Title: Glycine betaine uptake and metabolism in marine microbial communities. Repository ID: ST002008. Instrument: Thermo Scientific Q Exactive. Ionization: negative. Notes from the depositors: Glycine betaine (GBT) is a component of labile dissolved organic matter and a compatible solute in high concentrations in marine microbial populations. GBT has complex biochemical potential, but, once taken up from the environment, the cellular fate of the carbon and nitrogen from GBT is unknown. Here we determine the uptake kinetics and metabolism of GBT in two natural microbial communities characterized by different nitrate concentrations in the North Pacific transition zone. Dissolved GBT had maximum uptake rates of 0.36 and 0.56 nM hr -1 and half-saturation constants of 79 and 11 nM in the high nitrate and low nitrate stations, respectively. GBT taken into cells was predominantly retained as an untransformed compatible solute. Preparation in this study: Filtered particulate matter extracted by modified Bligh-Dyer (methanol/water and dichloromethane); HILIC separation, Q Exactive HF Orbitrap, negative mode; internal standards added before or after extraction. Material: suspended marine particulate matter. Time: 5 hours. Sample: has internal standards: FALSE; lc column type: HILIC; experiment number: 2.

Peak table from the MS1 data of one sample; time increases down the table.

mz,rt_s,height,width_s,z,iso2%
60.9873,4,1.2e6,4,-,-
96.9590,5,1.7e6,3,-,-
115.9197,5,1.3e6,3,-,-
90.0086,5,1.3e6,3,-,-
99.9247,5,1.1e6,3,-,-
82.9530,5,9.5e5,2,-,-
131.0353,5,7.5e5,2,-,-
80.9640,5,5.3e6,3,-,-
76.9901,5,2.9e6,4,-,-
161.9129,5,2.9e6,3,-,-
107.0352,5,2.3e6,2,-,-
109.0396,5,1.9e6,2,-,-
140.9647,5,1.6e6,2,-,-
63.9913,5,1.3e6,4,-,-
91.0290,5,1.1e6,2,-,-
145.0511,5,1.0e6,3,-,-
65.0133,6,4.2e6,2,-,-
65.9973,6,3.6e6,2,-,-
74.0235,6,3.1e6,4,-,-
83.0239,6,2.3e6,2,-,-
68.0130,6,1.9e6,3,-,-
69.0082,6,1.0e6,5,-,-
92.0243,6,6.5e5,2,-,-
99.0188,6,6.4e5,2,-,-
138.9096,7,9.0e5,4,-,-
60.0080,7,2.3e6,4,-,-
122.9666,7,8.3e5,5,-,-
85.9984,8,3.0e6,3,-,-
80.9640,8,2.0e6,7,-,-
114.9352,8,7.3e5,4,-,-
60.0079,9,5.6e6,5,-,-
75.0076,9,1.8e6,77,-,-
283.2646,9,9.5e5,29,-,-
146.9651,9,1.3e6,4,-,-
255.2331,9,1.2e6,97,-,-
132.0558,9,6.5e5,3,-,-
107.0352,10,1.1e6,2,-,-
83.0239,10,1.5e6,2,-,-
65.0133,10,1.0e6,3,-,-
109.0396,10,1.0e6,3,-,-
